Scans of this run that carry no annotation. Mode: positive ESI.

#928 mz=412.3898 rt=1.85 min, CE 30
(329.0769; 5), (242.6857; 5), (163.1465; 5), (97.6866; 5), (95.8358; 5), (91.5525; 32), (59.0614; 100), (54.6775; 4), (51.8590; 4)

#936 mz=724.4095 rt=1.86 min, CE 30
(88.1129; 100)

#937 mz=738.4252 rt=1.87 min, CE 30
(102.1283; 100), (60.0817; 3)

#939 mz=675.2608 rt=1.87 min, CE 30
(642.8774; 32), (586.1595; 36), (561.0808; 33), (355.9164; 33), (307.2543; 27), (290.7315; 28), (184.0737; 100), (172.9999; 31)

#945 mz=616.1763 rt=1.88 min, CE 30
(616.1752; 100), (559.9067; 11), (557.1655; 69), (519.8616; 9), (397.4055; 10)

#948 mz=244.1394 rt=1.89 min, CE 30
(203.9742; 4), (184.0825; 6), (179.9106; 4), (179.0766; 61), (161.0661; 88), (160.0454; 19), (158.1555; 4), (143.0567; 5), (142.0352; 58), (137.0297; 44), (124.0248; 5), (119.0194; 100), (101.0091; 18), (55.9493; 3)

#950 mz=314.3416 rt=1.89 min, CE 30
(314.3422; 100), (79.9593; 4), (63.9940; 4), (62.0611; 5)

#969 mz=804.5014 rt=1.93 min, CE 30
(313.2741; 13), (184.0736; 100), (155.0106; 2), (124.9997; 3), (95.0859; 3), (95.0499; 2), (93.0704; 2), (86.0973; 6), (85.1020; 3), (81.0707; 3), (71.0864; 3), (57.0709; 3)

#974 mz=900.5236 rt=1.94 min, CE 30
(582.0027; 15), (466.2490; 15), (353.9836; 11), (341.3046; 18), (256.7811; 13), (184.0733; 100), (149.8429; 11), (88.0400; 32)

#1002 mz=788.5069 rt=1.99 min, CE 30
(313.2738; 6), (266.2848; 2), (185.0768; 2), (184.0735; 100), (155.0107; 2), (125.0003; 3), (95.0863; 4), (86.0971; 8), (85.1020; 2), (83.0863; 2), (81.0707; 3), (71.0866; 3), (67.0550; 2)

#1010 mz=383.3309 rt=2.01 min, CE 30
(383.3300; 100), (365.3221; 22), (86.0736; 16), (81.0709; 23), (58.9701; 15)

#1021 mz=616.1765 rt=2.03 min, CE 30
(616.1797; 100), (557.1674; 76), (134.8539; 13), (111.9411; 13), (82.9772; 12), (70.0180; 13)

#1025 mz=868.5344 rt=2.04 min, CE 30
(665.5010; 55), (359.2278; 33), (249.1872; 35), (184.0738; 100)

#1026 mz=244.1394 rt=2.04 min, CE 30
(212.1911; 4), (179.0767; 52), (161.0661; 69), (160.0456; 17), (155.9520; 5), (142.0352; 55), (137.0297; 28), (124.0257; 6), (119.0194; 100), (101.0090; 30), (62.9145; 3)

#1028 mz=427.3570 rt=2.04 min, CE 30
(427.3575; 100), (410.8567; 31), (140.1219; 28), (123.1170; 30), (68.9768; 24), (57.9602; 22), (55.0551; 36), (54.9180; 25)

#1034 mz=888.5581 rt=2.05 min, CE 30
(738.4039; 5), (493.0737; 4), (341.3049; 11), (339.1726; 4), (234.1717; 3), (184.0735; 100), (86.0973; 8), (81.0705; 4), (79.0548; 4), (71.0866; 4), (69.0708; 3)

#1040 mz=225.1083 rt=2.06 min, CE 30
(179.0770; 19), (161.0664; 35), (160.0457; 32), (142.0351; 100), (137.0296; 22), (124.0247; 12), (119.0192; 71), (101.0095; 11), (86.9054; 6)

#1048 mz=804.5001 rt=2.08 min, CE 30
(734.6428; 4), (499.4460; 3), (395.3181; 3), (341.3068; 5), (313.2716; 3), (193.1907; 4), (184.0735; 100), (124.9996; 3), (106.9316; 3), (86.0971; 5), (79.0550; 3), (74.0798; 3), (57.9982; 3)

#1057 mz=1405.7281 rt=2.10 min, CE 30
(1385.6843; 3), (1300.6067; 3), (757.2037; 3), (616.1777; 100), (557.1645; 9), (424.8199; 3), (320.7601; 3), (210.8546; 3)

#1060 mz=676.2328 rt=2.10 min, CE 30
(618.8218; 5), (616.1783; 100), (557.1635; 27), (508.2346; 5), (249.2427; 4), (207.8674; 4), (184.0733; 7), (98.9600; 5), (56.0746; 4)

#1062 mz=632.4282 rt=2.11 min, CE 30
(361.0547; 51), (338.1918; 47), (241.1436; 100), (223.1327; 67), (121.1015; 51), (82.9362; 49), (65.9719; 46), (60.0588; 38)

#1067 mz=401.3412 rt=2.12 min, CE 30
(401.3403; 100), (383.3322; 91), (365.3205; 37), (313.1571; 12), (246.9771; 14), (188.9336; 12), (177.1273; 34), (175.1131; 14), (147.1169; 16), (135.1170; 12), (97.0655; 42), (95.0862; 32), (91.9915; 11), (81.0705; 17), (69.0707; 14)

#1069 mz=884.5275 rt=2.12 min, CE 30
(416.9206; 11), (341.3050; 21), (280.2971; 11), (184.0735; 100), (88.0402; 11)

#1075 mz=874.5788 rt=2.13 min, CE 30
(184.0736; 100), (125.0003; 3), (86.0973; 7)

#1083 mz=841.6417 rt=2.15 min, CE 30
(825.7546; 2), (185.0775; 3), (184.0735; 100), (125.0003; 3), (86.0973; 7)

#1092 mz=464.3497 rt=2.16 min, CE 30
(441.3352; 4), (423.3235; 100), (311.3049; 3), (222.7827; 3), (187.1495; 3), (173.8654; 4), (157.8031; 3), (93.9642; 3), (88.1129; 5), (77.0773; 3), (76.8953; 3)

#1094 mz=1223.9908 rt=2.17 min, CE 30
(441.3314; 4), (423.3237; 100)

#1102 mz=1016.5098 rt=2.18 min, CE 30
(863.2490; 5), (616.1772; 100), (557.1603; 15), (551.0433; 4), (416.1151; 5), (338.1078; 4), (250.9326; 4), (103.0749; 4), (97.9961; 4)

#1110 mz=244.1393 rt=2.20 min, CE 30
(184.0828; 5), (179.0766; 62), (161.0662; 85), (160.0457; 20), (143.0555; 7), (142.0350; 56), (137.0297; 41), (124.0253; 9), (119.0194; 100), (101.0092; 16), (50.0434; 3)

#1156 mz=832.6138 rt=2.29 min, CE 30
(756.5461; 3), (185.0767; 2), (184.0735; 100), (86.0973; 4)

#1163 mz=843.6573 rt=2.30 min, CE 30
(185.0766; 3), (184.0737; 100), (125.0003; 4), (86.0973; 7)

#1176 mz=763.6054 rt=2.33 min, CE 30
(393.2973; 33), (327.3306; 13), (249.8295; 11), (185.0769; 16), (184.0734; 100), (150.9467; 10), (83.0547; 9), (58.0339; 9), (55.9214; 9)

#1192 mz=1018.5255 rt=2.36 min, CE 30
(966.2643; 3), (964.3445; 2), (721.0861; 2), (616.1774; 100), (591.5269; 2), (557.1649; 16), (552.9749; 2), (551.1777; 2), (273.7377; 2)

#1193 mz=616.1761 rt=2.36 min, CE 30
(616.1786; 100), (557.1600; 59), (524.5238; 15), (89.9198; 13)

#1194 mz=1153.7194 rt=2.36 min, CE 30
(791.0417; 2), (520.5083; 16), (504.5157; 2), (502.4990; 3), (282.2792; 11), (274.0922; 8), (264.2686; 100), (252.2688; 8), (236.2375; 4), (197.0449; 2), (167.0334; 2), (121.0286; 2)

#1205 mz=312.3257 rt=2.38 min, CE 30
(312.3269; 100), (295.8349; 13), (265.1165; 11), (235.8815; 11), (219.2707; 10), (217.0126; 9), (206.7854; 12)

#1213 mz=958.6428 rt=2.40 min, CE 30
(621.3099; 100), (565.2482; 19), (509.1848; 79), (453.1226; 31), (433.1538; 19), (397.0601; 7), (377.0920; 4), (335.1771; 20), (297.1250; 5), (279.1140; 35), (271.2054; 22), (244.9973; 5), (243.1741; 4), (241.0623; 6), (223.0520; 39), (215.1436; 10), (213.1641; 7), (184.0731; 4), (159.0801; 5), (147.1167; 5), (83.0498; 3), (69.0345; 5)

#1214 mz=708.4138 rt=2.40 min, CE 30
(88.1128; 100)

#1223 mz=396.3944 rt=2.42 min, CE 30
(107.7929; 7), (95.0480; 6), (91.7518; 7), (91.5558; 9), (91.5514; 12), (90.8238; 7), (74.5233; 7), (73.8620; 6), (59.0614; 100), (57.2544; 7), (50.5432; 6)

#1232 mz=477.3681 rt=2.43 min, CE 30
(398.4204; 2), (59.0614; 100)

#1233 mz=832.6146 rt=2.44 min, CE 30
(774.5586; 6), (769.9961; 2), (767.5919; 2), (312.2945; 2), (184.0735; 100), (86.0970; 5)

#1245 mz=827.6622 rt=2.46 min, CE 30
(185.0767; 3), (184.0735; 100), (125.0001; 3), (86.0973; 7), (60.0817; 2)

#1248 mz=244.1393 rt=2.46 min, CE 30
(184.0820; 6), (179.0765; 67), (161.9286; 4), (161.0661; 65), (160.0459; 14), (152.9578; 5), (142.0349; 53), (137.0296; 55), (119.0194; 100), (101.0091; 21), (95.9306; 4)

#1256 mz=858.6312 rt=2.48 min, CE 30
(800.5751; 5), (735.5037; 2), (584.8853; 2), (512.2851; 2), (382.7852; 3), (331.3900; 2), (221.0250; 2), (184.0734; 100), (157.0237; 2), (153.0442; 2), (125.0002; 3), (86.0971; 6)

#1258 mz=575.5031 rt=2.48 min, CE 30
(575.4986; 100), (330.0345; 54), (142.1414; 55), (85.1022; 62), (81.0708; 86), (71.0866; 79), (56.0770; 39), (51.9623; 43)

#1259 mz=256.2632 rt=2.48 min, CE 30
(256.2630; 100), (206.1405; 9), (129.1011; 9), (57.0878; 6), (50.9580; 8)

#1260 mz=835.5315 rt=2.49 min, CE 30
(788.6910; 35), (184.0733; 100), (167.9715; 27), (131.0850; 27), (81.0708; 39), (67.0552; 43), (66.9173; 25), (64.0544; 26)

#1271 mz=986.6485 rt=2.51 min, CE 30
(962.2729; 17), (871.9225; 18), (783.2947; 19), (724.1913; 17), (536.1422; 18), (369.3518; 100), (330.7543; 15), (313.6664; 17), (308.0909; 22), (306.2453; 15), (255.0528; 16), (215.1803; 17), (184.0737; 16), (179.0482; 34), (175.1481; 17), (161.1325; 23), (147.1168; 32)

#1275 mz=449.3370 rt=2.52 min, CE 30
(366.9354; 9), (195.3330; 7), (91.5548; 37), (73.7491; 6), (69.9054; 6), (60.3668; 6), (59.0614; 100), (55.8526; 6)

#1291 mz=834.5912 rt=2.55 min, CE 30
(560.0585; 8), (492.4770; 10), (264.2690; 33), (236.2380; 50), (184.0734; 100), (91.0580; 6)

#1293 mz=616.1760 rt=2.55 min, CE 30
(616.1718; 100), (557.1588; 70), (535.0108; 25), (509.1133; 24), (509.0282; 26), (442.6845; 29), (121.1243; 24), (100.8592; 23)

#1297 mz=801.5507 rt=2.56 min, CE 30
(219.1744; 100), (185.0771; 3), (184.0735; 35), (86.0972; 2)

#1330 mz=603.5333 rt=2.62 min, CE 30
(603.5327; 91), (469.0468; 40), (453.2033; 34), (364.3375; 34), (308.0396; 35), (266.7515; 32), (260.1617; 40), (246.0747; 35), (239.0762; 32), (235.1614; 29), (191.9778; 29), (109.1018; 48), (97.1019; 52), (95.0861; 100), (85.1022; 42), (81.0709; 81), (71.0866; 45), (67.0550; 67), (57.0708; 50), (54.8974; 26)

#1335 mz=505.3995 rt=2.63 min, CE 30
(277.7778; 4), (145.0726; 4), (119.1435; 3), (59.0614; 100)

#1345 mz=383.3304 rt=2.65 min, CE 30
(383.3303; 100), (330.7472; 8), (122.9054; 7), (81.0705; 23)

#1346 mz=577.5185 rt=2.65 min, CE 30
(577.5173; 100), (456.7259; 9), (265.2516; 22), (239.2366; 17), (149.1324; 14), (135.1167; 28), (127.9987; 8), (123.1172; 21), (121.1017; 24), (111.1174; 16), (109.1016; 57), (97.1017; 41), (95.0863; 95), (85.1020; 54), (83.0864; 56), (81.0707; 69), (79.0548; 14), (71.0863; 64), (69.0708; 63), (67.0551; 32), (57.0709; 84), (55.0552; 27)

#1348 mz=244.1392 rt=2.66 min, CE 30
(184.0807; 6), (179.0767; 56), (168.1202; 6), (161.0661; 98), (160.0456; 26), (142.0351; 64), (137.0299; 44), (124.0250; 6), (119.0193; 100), (101.0091; 17), (95.0772; 5)

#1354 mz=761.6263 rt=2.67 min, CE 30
(620.5265; 3), (184.0734; 100), (86.0971; 4)

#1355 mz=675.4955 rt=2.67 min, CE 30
(585.8337; 27), (577.5179; 56), (254.2515; 25), (184.0737; 100), (159.1485; 20), (101.8598; 22), (95.0860; 20)

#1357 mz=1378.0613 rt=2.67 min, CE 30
(466.3409; 2), (184.0734; 100), (125.0002; 3)

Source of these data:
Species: Homo sapiens
Mass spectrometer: Thermo Q Exactive Orbitrap
Study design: Untargeted lipidomics of whole blood from patients with maple syrup urine disease (MSUD), MSUD patients after liver transplantation, and healthy controls. The study asks how blood lipid profiles differ between these groups.
Clinical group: healthy control
Material: whole blood
Method: reversed-phase C18, positive mode
Extract: methanol
Sample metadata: sample source: Whole blood
Title: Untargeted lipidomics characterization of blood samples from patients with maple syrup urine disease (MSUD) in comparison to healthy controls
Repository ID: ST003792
